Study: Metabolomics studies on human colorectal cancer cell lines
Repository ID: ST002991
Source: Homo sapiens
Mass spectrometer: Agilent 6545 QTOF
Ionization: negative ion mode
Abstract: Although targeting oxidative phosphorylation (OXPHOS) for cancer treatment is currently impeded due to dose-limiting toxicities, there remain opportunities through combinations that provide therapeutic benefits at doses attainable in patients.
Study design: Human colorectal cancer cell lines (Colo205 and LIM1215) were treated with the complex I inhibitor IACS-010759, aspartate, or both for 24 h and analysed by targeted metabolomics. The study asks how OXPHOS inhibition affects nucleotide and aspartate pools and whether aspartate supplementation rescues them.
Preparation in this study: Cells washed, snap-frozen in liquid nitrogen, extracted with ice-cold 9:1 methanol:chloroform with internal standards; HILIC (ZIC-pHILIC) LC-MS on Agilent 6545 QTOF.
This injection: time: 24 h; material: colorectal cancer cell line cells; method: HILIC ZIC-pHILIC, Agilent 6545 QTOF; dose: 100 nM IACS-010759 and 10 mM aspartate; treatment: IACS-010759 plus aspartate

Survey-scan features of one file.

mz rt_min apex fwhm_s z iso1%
372.973 30.30 3.5e3 6 - -
171.012 30.30 3.1e3 8 - -
100.946 30.30 2.8e3 22 - -
92.996 30.30 2.7e3 3 - -
228.991 30.30 2.6e3 4 - -
194.906 30.32 1.0e4 7 - -
638.952 30.32 8.0e3 5 - -
430.973 30.32 6.0e3 28 - -
223.188 30.32 5.8e3 5 - -
380.999 30.32 5.4e3 12 - -
480.969 30.32 4.9e3 9 - -
194.922 30.32 4.6e3 8 - -
588.982 30.32 4.5e3 6 - -
272.882 30.32 3.6e3 6 - -
322.976 30.32 3.0e3 7 - -
242.981 30.32 2.6e3 17 - -
530.965 30.32 2.2e3 7 - -
135.985 30.32 2.0e3 7 - -
172.958 30.33 1.0e4 8 - -
380.976 30.33 9.2e3 48 - -
132.923 30.33 7.5e3 17 - -
331.000 30.33 7.5e3 18 - -
364.892 30.33 6.8e3 12 - -
688.947 30.33 5.0e3 5 - -
265.152 30.33 4.8e3 17 - -
608.104 30.33 4.6e3 10 - -
335.901 30.33 4.4e3 8 - -
604.012 30.33 4.4e3 11 - -
135.969 30.33 4.3e3 16 - -
95.992 30.33 4.1e3 12 - -
233.020 30.33 4.0e3 18 - -
451.077 30.33 3.8e3 111 - -
183.012 30.33 3.3e3 11 - -
326.208 30.33 2.9e3 30 - -
379.908 30.33 2.9e3 16 - -
332.924 30.33 2.7e3 22 - -
276.044 30.33 2.7e3 9 - -
666.830 30.33 2.5e3 15 - -
671.094 30.33 2.3e3 21 - -
233.038 30.33 2.2e3 3 - -
561.868 30.33 2.2e3 16 - -
335.922 30.33 2.0e3 6 - -
76.981 30.34 1.0e4 11 - -
126.919 30.34 1.0e4 39 - -
336.918 30.34 9.6e3 7 - -
135.945 30.34 8.0e3 8 - -
485.133 30.34 6.3e3 8 1 32
396.864 30.34 5.5e3 8 - -
332.902 30.34 5.4e3 11 - -
484.879 30.34 5.3e3 16 - -
154.947 30.34 5.1e3 7 - -
232.924 30.34 4.4e3 7 - -
717.103 30.34 4.2e3 14 2 71
528.042 30.34 4.0e3 10 - -
137.940 30.34 3.8e3 11 - -
544.845 30.34 3.6e3 12 1 54
527.067 30.34 3.6e3 10 - -
132.938 30.34 3.5e3 18 - -
513.164 30.34 3.5e3 7 - -
396.887 30.34 3.1e3 6 - -
818.146 30.34 2.9e3 25 - -
617.104 30.34 2.8e3 4 - -
411.088 30.34 2.7e3 7 - -
474.842 30.34 2.7e3 5 - -
154.962 30.34 2.6e3 7 - -
96.961 30.34 2.5e3 9 - -
517.852 30.34 2.4e3 6 - -
500.838 30.34 2.4e3 7 - -
376.031 30.34 2.3e3 24 - -
398.064 30.34 2.3e3 6 - -
259.921 30.34 2.3e3 7 - -
121.043 30.34 2.2e3 18 - -
313.168 30.34 2.0e3 8 - -
395.979 30.34 2.0e3 16 - -
326.051 30.34 2.0e3 16 - -
380.905 30.35 6.0e3 14 - -
439.875 30.35 4.9e3 9 - -
528.037 30.35 4.0e3 9 - -
483.882 30.35 3.6e3 14 - -
380.927 30.35 3.5e3 11 - -
291.160 30.35 3.1e3 33 - -
1007.000 30.35 3.0e3 68 - -
543.849 30.35 2.9e3 14 - -
510.876 30.35 2.8e3 26 - -
439.898 30.35 2.7e3 9 - -
414.878 30.35 2.6e3 5 - -
471.116 30.35 2.6e3 9 - -
292.892 30.35 2.5e3 5 - -
66.010 30.35 2.4e3 24 - -
355.080 30.35 2.3e3 11 - -
594.989 30.35 2.3e3 7 - -
264.160 30.35 2.3e3 11 - -
190.014 30.36 1.0e4 131 - -
499.149 30.36 6.5e3 9 - -
518.851 30.36 4.4e3 7 - -
90.021 30.36 4.2e3 102 - -
364.914 30.36 3.3e3 17 - -
788.179 30.36 3.1e3 81 - -
835.154 30.36 3.0e3 96 1 63
335.046 30.36 2.5e3 4 - -
617.163 30.36 2.4e3 31 - -
347.125 30.36 2.3e3 33 - -
606.858 30.36 2.3e3 12 - -
251.049 30.36 2.2e3 10 - -
139.999 30.36 2.1e3 6 - -
190.031 30.37 6.0e3 131 - -
1047.906 30.37 5.7e3 24 - -
96.980 30.37 5.1e3 9 - -
648.025 30.37 3.2e3 14 1 57
312.191 30.37 2.8e3 5 - -
519.848 30.37 2.5e3 5 - -
599.098 30.37 2.3e3 8 - -
485.879 30.37 2.3e3 15 - -
327.181 30.37 2.2e3 10 - -
373.103 30.37 2.2e3 14 - -
630.014 30.37 2.2e3 8 - -
339.903 30.38 9.2e3 80 - -
436.110 30.38 6.8e3 9 - -
255.252 30.38 5.8e3 80 - -
297.173 30.38 5.1e3 72 - -
128.021 30.38 5.1e3 37 - -
644.959 30.38 4.0e3 113 - -
329.092 30.38 3.9e3 108 - -
634.074 30.38 3.5e3 93 - -
726.106 30.38 3.1e3 19 2 46
588.852 30.38 3.1e3 17 - -
433.067 30.38 3.0e3 63 - -
128.035 30.38 2.9e3 36 - -
622.825 30.38 2.6e3 5 - -
670.122 30.38 2.3e3 7 - -
379.932 30.38 2.2e3 53 - -
95.981 30.39 6.5e3 15 - -
283.283 30.39 5.5e3 89 - -
100.934 30.39 5.4e3 18 - -
339.924 30.39 5.2e3 68 - -
817.144 30.39 4.4e3 66 - -
604.113 30.39 4.0e3 91 - -
342.025 30.39 3.4e3 21 - -
708.094 30.39 3.4e3 69 2 55
198.971 30.39 3.1e3 32 - -
416.111 30.39 2.8e3 34 - -
716.603 30.39 2.8e3 37 - -
77.970 30.39 2.7e3 13 - -
257.927 30.39 2.6e3 16 - -
162.956 30.39 2.4e3 11 - -
587.855 30.39 2.2e3 21 - -
207.012 30.39 2.1e3 5 - -
373.083 30.41 3.2e3 42 - -
78.968 30.41 2.3e3 8 - -
604.140 30.41 2.1e3 8 - -
293.197 30.41 2.1e3 9 - -
234.022 30.42 8.3e3 122 - -
146.040 30.42 3.9e3 131 - -
265.148 30.42 3.1e3 8 - -
235.007 30.42 3.1e3 66 - -
605.109 30.42 2.6e3 74 - -
653.084 30.43 2.3e3 34 - -
146.025 30.45 6.9e3 129 - -
245.918 30.46 2.2e3 76 - -
1171.976 30.46 2.0e3 124 - -
498.978 30.47 5.5e3 5 - -
560.900 30.47 4.7e3 16 - -
344.043 30.50 3.9e3 12 - -
191.018 30.50 2.2e3 49 - -
594.990 30.50 2.2e3 5 - -
164.003 30.53 2.2e3 10 - -
981.011 30.57 3.4e3 44 - -
494.994 30.59 3.2e3 6 - -
603.989 30.59 2.7e3 6 - -
436.109 30.60 4.7e3 14 - -
418.100 30.60 3.8e3 9 - -
111.014 30.62 2.1e3 6 - -
807.989 30.63 2.6e3 131 - -
794.949 30.65 4.0e3 85 - -
163.988 30.66 4.0e3 34 - -
634.074 30.68 2.5e3 24 - -
238.127 30.73 2.0e3 7 - -
828.989 30.76 3.0e3 134 - -
120.053 30.77 4.7e3 15 - -
938.003 30.79 3.2e3 122 - -
339.220 30.79 2.7e3 15 - -
247.456 30.80 4.0e3 3 - -
235.007 30.80 2.3e3 24 - -
189.031 30.81 2.0e3 16 - -
494.994 30.82 3.4e3 7 - -
562.899 30.82 2.3e3 6 - -
262.989 30.87 2.6e3 28 - -
471.965 30.88 5.1e3 5 - -
87.007 30.88 2.6e3 26 - -
164.003 30.88 2.2e3 24 - -
469.944 30.89 2.9e3 91 - -
141.924 30.89 2.4e3 32 - -
357.930 30.89 2.2e3 34 - -
581.958 30.89 2.0e3 51 - -
342.026 30.90 2.6e3 20 - -
164.051 30.90 2.3e3 19 - -
132.924 30.91 2.1e3 9 - -
165.000 30.94 3.8e3 11 - -
195.005 30.94 2.2e3 20 - -
799.133 30.95 3.0e3 54 - -
294.982 30.95 2.9e3 28 - -
281.003 30.95 2.8e3 20 - -
416.111 30.96 2.7e3 16 - -
616.064 30.97 3.0e3 55 - -
844.946 30.97 2.5e3 47 - -
329.114 30.98 2.2e3 45 - -
86.011 31.00 4.2e3 82 - -
164.984 31.01 7.5e3 36 - -
694.956 31.01 3.3e3 135 - -
